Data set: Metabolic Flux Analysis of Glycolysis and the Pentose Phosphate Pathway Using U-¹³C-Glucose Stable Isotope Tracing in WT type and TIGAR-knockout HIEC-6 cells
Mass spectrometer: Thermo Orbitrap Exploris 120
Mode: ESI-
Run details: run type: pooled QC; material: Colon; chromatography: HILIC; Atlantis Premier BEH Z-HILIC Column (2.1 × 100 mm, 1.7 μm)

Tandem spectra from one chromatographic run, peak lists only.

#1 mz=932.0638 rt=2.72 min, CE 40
103.8482 3
148.0430 4
201.0711 33
202.0575 3
202.0788 88
202.9768 3
203.0867 100
211.9112 3
334.1204 3

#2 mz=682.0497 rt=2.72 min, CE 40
59.0139 4
83.9312 3
201.0720 33
202.0788 94
203.0870 100
239.9634 3
444.7996 3
471.4604 3
481.0853 3
501.1266 3
541.7483 3
624.2525 3

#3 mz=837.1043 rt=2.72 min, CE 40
51.9067 3
148.0441 3
201.0718 31
202.0558 6
202.0788 93
202.9787 3
203.0870 100
516.8922 3
582.5560 3
675.7639 3

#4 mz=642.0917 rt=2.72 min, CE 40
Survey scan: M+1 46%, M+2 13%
121.1420 3
130.9726 3
144.9641 3
201.0715 39
202.0788 89
203.0869 100

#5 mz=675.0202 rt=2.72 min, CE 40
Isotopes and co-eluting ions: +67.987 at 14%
55.9305 3
201.0713 41
202.0788 90
203.0866 100
471.7783 3

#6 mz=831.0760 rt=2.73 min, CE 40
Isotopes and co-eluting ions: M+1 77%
90.0502 2
201.0717 32
202.0788 95
203.0871 100
717.9399 3

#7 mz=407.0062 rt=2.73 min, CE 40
201.0714 32
202.0788 89
202.1027 4
203.0869 100
205.9699 4
264.9820 5
271.3135 3
282.9935 9
326.2049 3

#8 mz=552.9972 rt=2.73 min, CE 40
122.8812 3
181.9247 4
201.0710 38
202.0788 91
203.0870 100

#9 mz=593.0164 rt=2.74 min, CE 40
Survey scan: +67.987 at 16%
51.6298 3
201.0723 38
202.0788 95
203.0867 100

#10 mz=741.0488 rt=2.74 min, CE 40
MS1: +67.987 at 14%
54.9190 3
77.0939 3
80.9141 3
95.9684 3
124.0885 3
201.0714 35
202.0788 100
203.0869 100

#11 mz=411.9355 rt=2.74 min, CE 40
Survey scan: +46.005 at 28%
59.0139 14
62.9729 2
201.0712 36
202.0788 98
203.0503 3
203.0867 100
235.9735 8

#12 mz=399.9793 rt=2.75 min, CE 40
59.0140 9
187.9421 3
201.0715 39
202.0788 82
203.0515 3
203.0870 100
204.8878 3
235.9758 5
263.0422 3

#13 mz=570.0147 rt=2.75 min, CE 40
59.0140 4
201.0710 43
202.0788 95
203.0868 100
325.0060 5

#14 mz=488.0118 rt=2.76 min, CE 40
86.9252 3
201.0351 3
201.0715 37
202.0788 95
203.0870 100
311.1443 3
331.2570 3

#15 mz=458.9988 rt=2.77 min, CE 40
88.0406 3
201.0716 36
202.0530 2
202.0788 97
203.0516 2
203.0869 100
218.1049 3

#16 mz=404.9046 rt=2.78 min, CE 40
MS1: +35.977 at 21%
89.0248 2
201.0376 3
201.0716 33
202.0788 96
202.9785 2
203.0519 2
203.0868 100
219.0813 2

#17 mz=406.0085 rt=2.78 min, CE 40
104.9315 3
201.0378 3
201.0718 32
202.0788 93
202.9785 2
203.0532 2
203.0870 100
293.9969 7

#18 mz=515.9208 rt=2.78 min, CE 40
201.0383 4
201.0715 36
201.0932 4
202.0788 96
203.0870 100
247.9042 3
403.9122 2

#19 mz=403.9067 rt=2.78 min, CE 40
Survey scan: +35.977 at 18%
100.9540 2
201.0386 4
201.0716 39
202.0788 86
203.0518 2
203.0869 100
247.9041 5
349.8910 2

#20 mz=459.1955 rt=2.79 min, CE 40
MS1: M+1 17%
88.0408 4
89.0249 3
100.9551 3
146.0832 2
201.0375 4
201.0718 32
202.0788 95
202.9786 3
203.0873 100
218.1048 6
219.0797 3
393.3721 2

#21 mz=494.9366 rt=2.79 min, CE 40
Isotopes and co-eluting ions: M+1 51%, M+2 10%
201.0380 3
201.0718 34
202.0788 93
203.0870 100
219.0834 2
404.9039 3

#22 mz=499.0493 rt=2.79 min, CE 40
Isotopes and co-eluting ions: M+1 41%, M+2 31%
89.0246 4
201.0368 5
201.0718 37
202.0788 91
202.9766 3
203.0871 100
273.0048 4
275.0208 3

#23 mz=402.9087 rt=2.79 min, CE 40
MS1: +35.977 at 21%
100.9544 2
201.0390 2
201.0715 37
202.0788 92
202.9775 4
203.0870 100
219.0835 2
246.9069 2

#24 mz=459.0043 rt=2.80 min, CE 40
89.0248 3
100.9546 4
201.0365 3
201.0715 29
202.0788 88
203.0519 3
203.0868 100
403.8720 2

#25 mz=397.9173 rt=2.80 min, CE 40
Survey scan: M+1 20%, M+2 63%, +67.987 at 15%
89.0243 4
201.0372 4
201.0719 36
202.0788 98
202.9782 6
203.0871 100

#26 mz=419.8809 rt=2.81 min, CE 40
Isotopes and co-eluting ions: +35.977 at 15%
201.0713 33
202.0788 89
203.0867 100
219.0804 3
247.9039 3
328.8150 3
347.3991 3
419.8869 3

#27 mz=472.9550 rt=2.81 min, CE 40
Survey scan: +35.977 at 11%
201.0714 35
202.0788 94
203.0869 100
203.2416 3
222.9984 3
382.9237 4

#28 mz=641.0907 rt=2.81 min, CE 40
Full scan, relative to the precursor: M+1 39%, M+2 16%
51.0200 3
56.0136 3
89.0247 3
166.1987 3
201.0387 4
201.0472 3
201.0717 37
202.0788 99
203.0871 100
421.3338 3
596.3823 3

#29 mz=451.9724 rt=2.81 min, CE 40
79.9476 3
147.9579 8
190.9708 3
192.0346 3
201.0715 36
202.0788 88
203.0867 100
205.9645 4
257.9575 6

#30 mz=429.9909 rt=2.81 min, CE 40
50.0422 3
147.9576 8
201.0714 38
202.0554 2
202.0788 95
202.1030 5
203.0869 100
219.2090 3
257.9567 5
369.9665 3

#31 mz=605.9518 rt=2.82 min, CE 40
110.8671 3
112.0399 3
123.0907 3
201.0371 5
201.0715 35
202.0788 99
202.1028 5
203.0871 100
247.9030 4
273.1800 2

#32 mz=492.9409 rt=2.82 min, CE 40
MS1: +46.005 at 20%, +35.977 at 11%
72.9334 3
96.9902 3
201.0717 34
202.0788 86
203.0868 100
219.0807 3

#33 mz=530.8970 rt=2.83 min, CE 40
126.9489 2
201.0713 31
202.0788 87
203.0870 100
390.2281 3

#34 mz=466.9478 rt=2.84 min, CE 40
147.9589 3
201.0712 36
202.0788 98
203.0302 3
203.0870 100
257.9530 4
287.9117 3
458.7689 3

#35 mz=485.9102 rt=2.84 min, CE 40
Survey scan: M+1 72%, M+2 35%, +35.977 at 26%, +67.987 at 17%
70.9812 3
201.0716 31
202.0788 90
203.0869 100
208.2301 3
208.2554 3
219.0810 3
281.9342 2
403.9066 6
468.9390 3

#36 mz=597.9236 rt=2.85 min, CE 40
103.0079 2
194.0212 2
201.0716 38
202.0788 95
202.9780 3
203.0868 100
269.8552 2

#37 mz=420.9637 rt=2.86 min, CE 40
201.0718 33
202.0788 100
202.9773 3
203.0521 3
203.0869 93
256.9565 3

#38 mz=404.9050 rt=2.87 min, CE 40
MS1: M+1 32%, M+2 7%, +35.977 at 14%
50.9800 2
79.9530 2
106.9456 2
201.0714 31
201.0932 3
202.0788 92
203.0871 100
219.0813 3
289.0619 2

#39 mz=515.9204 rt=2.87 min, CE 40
100.9548 2
201.0714 33
202.0788 84
202.9797 3
203.0521 2
203.0869 100
213.8687 2
351.9161 3

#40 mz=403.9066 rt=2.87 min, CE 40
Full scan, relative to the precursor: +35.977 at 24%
201.0716 36
202.0788 91
203.0867 100
219.0805 3
252.1949 2
293.2652 2

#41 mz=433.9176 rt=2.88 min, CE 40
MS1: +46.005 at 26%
100.9550 3
201.0713 47
202.0788 87
203.0868 100
425.3722 2

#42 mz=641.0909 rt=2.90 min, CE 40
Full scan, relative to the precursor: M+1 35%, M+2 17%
94.9975 2
201.0714 32
202.0788 88
202.9764 3
203.0526 3
203.0870 100

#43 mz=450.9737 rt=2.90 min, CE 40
145.9423 2
201.0713 35
202.0788 83
202.9768 2
203.0871 100
205.9638 6

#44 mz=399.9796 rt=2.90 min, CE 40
59.0140 8
64.9588 2
201.0714 35
202.0788 92
203.0514 3
203.0868 100

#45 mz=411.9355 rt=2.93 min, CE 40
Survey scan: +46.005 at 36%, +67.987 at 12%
59.0140 9
124.0866 2
201.0718 30
201.0935 4
202.0788 90
203.0869 100
235.9741 5

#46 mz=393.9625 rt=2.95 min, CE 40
59.0140 6
174.9916 2
201.0714 43
202.0788 93
203.0872 100
217.0039 10

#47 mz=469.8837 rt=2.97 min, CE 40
201.0349 2
201.0716 40
202.0788 88
202.9775 2
203.0870 100
346.8705 2
406.8877 2

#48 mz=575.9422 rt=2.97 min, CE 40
59.0142 4
201.0717 37
202.0788 100
202.9775 3
203.0868 98
219.0814 3

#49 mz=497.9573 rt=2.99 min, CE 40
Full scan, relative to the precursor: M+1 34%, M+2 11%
59.0141 4
201.0494 3
201.0714 40
202.0788 100
202.9781 2
203.0872 95
213.7743 2
235.9724 3

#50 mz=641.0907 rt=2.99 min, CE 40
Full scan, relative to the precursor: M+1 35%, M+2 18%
201.0715 38
202.0788 98
203.0870 100

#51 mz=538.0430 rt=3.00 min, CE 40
59.0140 2
141.0177 3
201.0720 35
202.0788 95
202.9779 3
203.0345 2
203.0871 100
251.0222 3
293.0316 3

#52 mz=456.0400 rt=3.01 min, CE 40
201.0713 37
202.0788 94
203.0868 100
251.0219 2

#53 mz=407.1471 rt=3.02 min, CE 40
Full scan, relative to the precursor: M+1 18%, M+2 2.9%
116.0719 25
172.9889 6
175.0051 25
191.0006 4
193.0170 8
201.0712 39
202.0788 100
203.0870 93
290.0692 11
308.0790 35
318.0294 3
407.1498 7

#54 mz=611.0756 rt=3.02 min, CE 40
92.9411 3
116.0722 6
201.0717 43
202.0788 100
203.0869 90
304.0136 3
458.7367 3
489.3084 3
553.6600 3

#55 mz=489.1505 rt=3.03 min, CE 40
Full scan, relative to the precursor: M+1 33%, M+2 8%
86.9716 3
116.0721 7
175.0057 7
201.0713 39
202.0565 2
202.0788 98
202.9785 4
203.0872 100
207.9674 3
312.3866 3
407.1484 5

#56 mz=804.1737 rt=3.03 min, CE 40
58.0739 3
116.0719 4
180.0284 3
201.0715 41
202.0788 91
203.0869 100

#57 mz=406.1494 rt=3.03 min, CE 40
86.9067 3
116.0720 11
195.1837 3
195.2139 2
201.0716 41
202.0788 97
202.1160 4
203.0870 100
289.0715 7

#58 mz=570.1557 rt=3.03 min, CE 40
115.9059 3
116.0721 11
198.0762 3
201.0712 41
202.0557 6
202.0788 84
202.1026 4
203.0868 100

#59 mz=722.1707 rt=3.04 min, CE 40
56.0211 3
140.1590 3
175.0057 3
201.0718 36
202.0788 90
203.0872 100
280.8420 3
338.2132 3
528.6407 3
596.5731 3

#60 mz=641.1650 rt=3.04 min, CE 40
60.9233 3
94.9973 7
173.0258 4
201.0714 42
202.0788 93
203.0872 100
293.0002 3
529.6367 2
543.0597 6
550.9689 3

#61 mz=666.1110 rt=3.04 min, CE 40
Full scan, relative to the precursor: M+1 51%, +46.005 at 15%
50.4625 2
58.3465 2
67.4068 2
96.6102 2
103.3703 2
115.2884 3
201.0714 34
202.0788 97
203.0869 100

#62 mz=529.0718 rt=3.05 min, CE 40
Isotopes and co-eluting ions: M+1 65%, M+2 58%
74.0917 3
116.0721 3
186.9324 3
201.0719 32
202.0788 100
203.0867 99

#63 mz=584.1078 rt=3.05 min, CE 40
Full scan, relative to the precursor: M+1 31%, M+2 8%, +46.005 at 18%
201.0718 35
202.0788 94
203.0869 100
327.2324 3
340.3947 2

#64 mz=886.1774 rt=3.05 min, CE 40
116.0723 5
201.0713 35
202.0572 3
202.0788 98
203.0872 100
237.9687 3
272.6962 3
350.0887 3

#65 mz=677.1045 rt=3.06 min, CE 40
116.0715 3
198.0741 2
201.0717 32
202.0788 91
202.1029 4
203.0870 100
261.8926 3
385.6736 3
490.8781 3

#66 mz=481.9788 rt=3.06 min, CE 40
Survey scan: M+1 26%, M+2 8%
59.0140 4
78.9592 4
82.9294 3
158.9264 5
201.0488 4
201.0714 34
202.0788 88
203.0871 100
235.9742 5
262.9575 3
407.9478 3

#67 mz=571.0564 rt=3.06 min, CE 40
116.0720 6
201.0714 37
202.0788 99
203.0868 100

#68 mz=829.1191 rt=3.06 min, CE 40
78.0487 2
83.0842 3
177.1512 3
199.2204 2
201.0713 35
202.0788 87
203.0293 2
203.0869 100
387.6534 3
401.8144 2
607.1394 2
743.9465 3
796.9473 3

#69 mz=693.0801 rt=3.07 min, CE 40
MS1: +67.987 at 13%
65.8807 3
201.0718 43
202.0788 96
203.0517 4
203.0872 100
333.1468 4

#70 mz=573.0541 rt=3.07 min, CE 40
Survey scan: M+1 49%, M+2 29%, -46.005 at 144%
66.8941 3
71.9313 3
133.0017 3
201.0710 39
202.0788 91
203.0517 4
203.0869 100
224.2396 3
269.9775 2

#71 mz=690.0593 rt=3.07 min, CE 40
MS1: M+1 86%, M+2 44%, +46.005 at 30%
51.0614 3
89.0469 3
201.0717 38
202.0788 100
203.0874 98
674.9510 3
687.3455 4

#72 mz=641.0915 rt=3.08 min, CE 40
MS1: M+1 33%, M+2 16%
56.0012 3
201.0714 34
202.0788 94
202.9788 4
203.0869 100
511.2686 3

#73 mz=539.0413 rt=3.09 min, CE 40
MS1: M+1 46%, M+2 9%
55.9429 3
59.0140 5
142.9382 3
201.0715 33
202.0788 99
203.0869 100
233.8581 3
251.0213 4
328.8446 3

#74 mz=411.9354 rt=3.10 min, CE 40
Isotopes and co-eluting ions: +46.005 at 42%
59.0141 13
65.0820 3
167.8533 3
201.0717 43
202.0788 97
203.0871 100
235.9736 4
